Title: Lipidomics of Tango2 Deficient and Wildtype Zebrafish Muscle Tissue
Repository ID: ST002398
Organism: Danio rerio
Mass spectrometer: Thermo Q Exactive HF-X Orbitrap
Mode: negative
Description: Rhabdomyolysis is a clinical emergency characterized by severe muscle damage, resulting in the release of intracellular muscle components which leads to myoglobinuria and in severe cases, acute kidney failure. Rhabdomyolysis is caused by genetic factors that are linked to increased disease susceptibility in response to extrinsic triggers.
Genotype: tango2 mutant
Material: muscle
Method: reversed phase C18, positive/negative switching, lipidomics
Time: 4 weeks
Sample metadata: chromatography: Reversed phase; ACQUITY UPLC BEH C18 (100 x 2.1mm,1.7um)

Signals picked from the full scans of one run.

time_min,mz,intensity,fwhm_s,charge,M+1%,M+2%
14.08,912.803,3.9e5,5,-,-,-
14.08,829.839,2.7e5,12,-,-,-
14.08,437.023,2.5e5,8,-,-,-
14.08,261.775,2.5e5,23,-,-,-
14.08,266.151,2.4e5,31,-,-,-
14.10,857.872,1.2e6,7,1,72,-
14.10,1461.984,7.0e5,23,1,81,-
14.10,1410.958,3.3e5,19,-,-,-
14.10,390.871,2.8e5,153,-,-,-
14.10,228.989,2.5e5,17,-,-,-
14.10,397.010,2.5e5,27,-,-,-
14.12,1455.996,1.2e6,29,1,84,-
14.12,828.578,3.6e5,20,-,-,-
14.12,473.283,3.3e5,16,-,-,-
14.12,851.564,3.1e5,13,-,-,-
14.15,863.530,1.2e6,28,-,-,-
14.15,941.931,6.1e5,13,1,79,-
14.15,1483.011,3.2e5,23,-,-,-
14.15,1550.009,2.9e5,25,1,74,-
14.15,902.901,2.5e5,5,-,-,-
14.15,733.747,2.3e5,12,-,-,-
14.17,1423.968,3.2e6,23,1,78,-
14.17,1501.002,2.8e6,39,-,-,-
14.17,959.941,6.4e5,9,-,-,-
14.17,1397.952,6.3e5,19,1,72,-
14.17,736.722,3.7e5,9,-,-,-
14.17,973.957,3.0e5,15,-,-,-
14.17,203.799,2.6e5,76,-,-,-
14.17,425.022,2.4e5,28,-,-,-
14.19,724.990,2.4e6,15,-,-,-
14.19,813.072,4.3e5,112,-,-,-
14.19,283.945,2.2e5,23,-,-,-
14.21,956.950,4.8e5,5,1,89,-
14.21,994.823,4.0e5,5,-,-,-
14.21,855.093,3.2e5,30,-,-,-
14.21,405.016,3.1e5,185,-,-,-
14.21,1167.731,2.7e5,5,-,-,-
14.24,201.802,1.7e6,204,-,-,-
14.24,737.496,1.3e6,16,2,81,-
14.24,661.689,1.1e6,8,1,49,-
14.24,749.998,5.5e5,13,2,82,-
14.24,301.692,5.4e5,17,-,-,-
14.24,232.932,4.9e5,24,-,-,-
14.24,955.945,4.9e5,11,-,-,-
14.24,224.827,4.0e5,19,-,-,-
14.26,724.488,2.8e6,16,-,-,-
14.26,711.479,3.9e5,15,-,-,-
14.26,1411.965,3.7e5,34,-,-,-
14.26,423.007,3.1e5,5,-,-,-
14.26,911.144,2.3e5,35,-,-,-
14.26,303.006,2.3e5,8,-,-,-
14.26,1169.744,2.2e5,8,-,-,-
14.28,762.508,9.1e5,24,-,-,-
14.28,826.562,5.1e5,31,-,-,-
14.28,906.190,4.4e5,169,-,-,-
14.28,746.516,3.6e5,12,-,-,-
14.28,852.576,3.5e5,27,-,-,-
14.28,235.926,3.2e5,87,-,-,-
14.28,743.543,3.0e5,31,-,-,-
14.28,395.011,2.6e5,154,-,-,-
14.28,731.501,2.6e5,21,-,-,-
14.28,281.249,2.6e5,33,-,-,-
14.28,864.570,2.5e5,11,-,-,-
14.30,1502.010,2.0e6,31,-,-,-
14.30,1526.007,9.5e5,37,-,-,-
14.30,774.544,4.2e5,16,-,-,-
14.30,824.547,3.4e5,25,-,-,-
14.30,229.937,2.6e5,28,-,-,-
14.30,353.003,2.2e5,48,-,-,-
14.33,915.915,1.5e6,8,1,68,-
14.33,1437.983,9.5e5,27,-,-,-
14.33,862.631,8.9e5,37,-,-,-
14.33,540.037,2.6e5,17,-,-,-
14.35,675.705,1.2e6,13,1,45,-
14.35,778.563,5.6e5,63,-,-,-
14.35,776.560,2.6e5,13,-,-,-
14.35,344.996,2.5e5,25,-,-,-
14.35,810.532,2.4e5,12,-,-,-
14.35,381.016,2.2e5,12,-,-,-
14.37,612.039,2.7e5,31,-,-,-
14.37,1013.990,2.5e5,7,-,-,-
14.39,791.546,9.5e5,16,1,43,-
14.39,1438.990,8.0e5,19,-,-,-
14.39,740.524,4.7e5,39,-,-,-
14.39,851.565,4.2e5,12,-,-,-
14.39,768.556,3.6e5,28,-,-,-
14.39,858.875,3.4e5,9,-,-,-
14.39,1027.869,3.4e5,15,-,-,-
14.39,767.546,3.1e5,17,-,-,-
14.39,228.989,2.2e5,44,-,-,-
14.41,1463.999,8.4e5,16,1,72,-
14.41,929.932,7.0e5,7,-,-,-
14.41,301.672,4.7e5,21,-,-,-
14.41,647.673,4.3e5,21,1,57,-
14.41,1566.971,3.6e5,52,-,-,-
14.41,861.055,3.5e5,20,-,-,-
14.41,718.540,2.8e5,5,-,-,-
14.41,876.577,2.7e5,11,-,-,-
14.41,599.051,2.2e5,70,-,-,-
14.44,1425.982,2.3e6,19,1,95,-
14.44,1503.017,1.5e6,25,1,62,-
14.44,1527.015,6.7e5,31,1,60,-
14.44,985.989,5.8e5,9,-,-,-
14.44,1399.966,5.6e5,16,1,78,-
14.44,536.794,3.6e5,12,-,-,-
14.44,222.830,3.0e5,99,-,-,-
14.44,473.283,2.5e5,53,-,-,-
14.44,281.002,2.1e5,28,-,-,-
14.46,899.920,8.2e5,7,1,76,-
14.46,1487.998,5.5e5,16,1,62,-
14.46,791.695,2.9e5,8,-,-,-
14.46,689.719,2.8e5,9,-,-,-
14.46,716.526,2.6e5,25,-,-,-
14.46,240.990,2.3e5,28,-,-,-
14.46,245.079,2.2e5,7,-,-,-
14.48,1458.007,1.1e6,15,1,58,30
14.48,751.005,3.0e5,15,-,-,-
14.48,385.009,2.9e5,37,-,-,-
14.48,886.555,2.7e5,13,-,-,-
14.50,983.978,2.8e5,12,-,-,-
14.50,206.972,2.4e5,59,-,-,-
14.50,247.000,2.3e5,76,-,-,-
14.50,509.023,2.2e5,12,-,-,-
14.53,1001.990,5.2e5,7,1,70,-
14.53,1007.262,3.5e5,233,-,-,-
14.55,738.505,9.8e5,32,2,76,-
14.55,805.582,8.8e5,21,-,-,-
14.55,850.565,7.8e5,21,-,-,-
14.55,218.874,7.5e5,33,-,-,-
14.55,885.552,5.1e5,42,-,-,-
14.55,796.085,3.7e5,95,-,-,-
14.55,1000.005,3.5e5,15,1,81,-
14.55,1075.077,3.1e5,36,-,-,-
14.55,383.013,2.6e5,11,-,-,-
14.55,465.017,2.4e5,27,-,-,-
14.57,725.496,2.4e6,17,2,69,-
14.57,925.754,4.6e5,5,-,-,-
14.57,997.993,4.0e5,9,1,65,-
14.59,257.820,2.1e6,41,-,-,-
14.59,255.823,2.0e6,84,-,-,-
14.59,221.843,1.6e6,41,-,-,-
14.59,223.839,3.8e5,31,-,-,-
14.59,341.109,3.7e5,59,-,-,-
14.59,305.002,2.7e5,8,-,-,-
14.59,793.066,2.6e5,20,-,-,-
14.62,219.846,2.3e6,41,-,-,-
14.62,259.816,7.7e5,78,-,-,-
14.62,712.489,3.6e5,11,2,104,-
14.62,511.038,2.9e5,54,-,-,-
14.62,919.168,2.7e5,17,-,-,-
14.62,824.547,2.5e5,20,-,-,-
14.62,433.010,2.4e5,24,-,-,-
14.64,863.508,1.0e6,37,-,-,-
14.64,281.248,2.7e5,27,-,-,-
14.64,862.522,2.4e5,7,-,-,-
14.66,764.524,5.0e5,17,-,-,-
14.68,957.963,1.1e6,8,1,71,-
14.68,703.735,1.0e6,8,1,62,-
14.68,916.837,8.4e5,7,-,-,-
14.70,878.081,3.7e5,13,-,-,-
14.70,792.552,3.0e5,20,-,-,-
14.70,541.028,2.1e5,21,-,-,-
14.73,862.606,1.3e6,37,-,-,-
14.73,1439.997,6.0e5,48,1,100,-
14.73,1467.012,4.3e5,20,-,-,-
14.73,830.595,3.7e5,27,-,-,-
14.73,864.514,3.5e5,24,-,-,-
14.73,1413.983,2.9e5,31,-,-,-
14.75,927.950,2.8e6,7,1,81,23
14.75,1480.024,1.9e6,52,-,-,-
14.75,900.922,2.9e5,8,-,-,-
14.75,1470.950,2.8e5,8,-,-,-
14.75,300.991,2.4e5,16,-,-,-
14.75,800.547,2.3e5,9,-,-,-
14.75,254.986,2.2e5,13,-,-,-
14.77,717.751,1.2e6,11,1,62,-
14.77,609.034,6.2e5,64,-,-,-
14.77,971.976,4.4e5,7,-,-,-
14.77,1528.026,3.6e5,12,-,-,-
14.77,861.607,3.2e5,37,-,-,-
14.77,899.921,3.2e5,17,-,-,-
14.77,301.675,2.9e5,12,-,-,-
14.77,425.022,2.4e5,19,-,-,-
14.77,356.998,2.4e5,24,-,-,-
14.77,1566.972,2.3e5,9,-,-,-
14.79,902.820,5.0e5,5,1,64,-
14.79,1765.952,4.2e5,31,-,-,-
14.79,1029.042,2.6e5,5,-,-,-
14.79,786.532,2.2e5,13,-,-,-
14.79,1483.021,2.2e5,8,1,127,-
14.82,1455.016,2.3e6,37,-,-,-
14.82,1481.033,1.0e6,36,-,-,-
14.82,941.967,6.9e5,7,1,67,-
14.82,321.814,5.7e5,106,-,-,-
14.82,1443.934,5.1e5,23,-,-,-
14.82,1402.986,3.8e5,33,-,-,-
14.82,1506.034,3.4e5,59,-,-,-
14.82,1026.026,3.1e5,13,1,86,-
14.82,248.922,2.8e5,66,-,-,-
14.82,1468.023,2.6e5,8,-,-,-
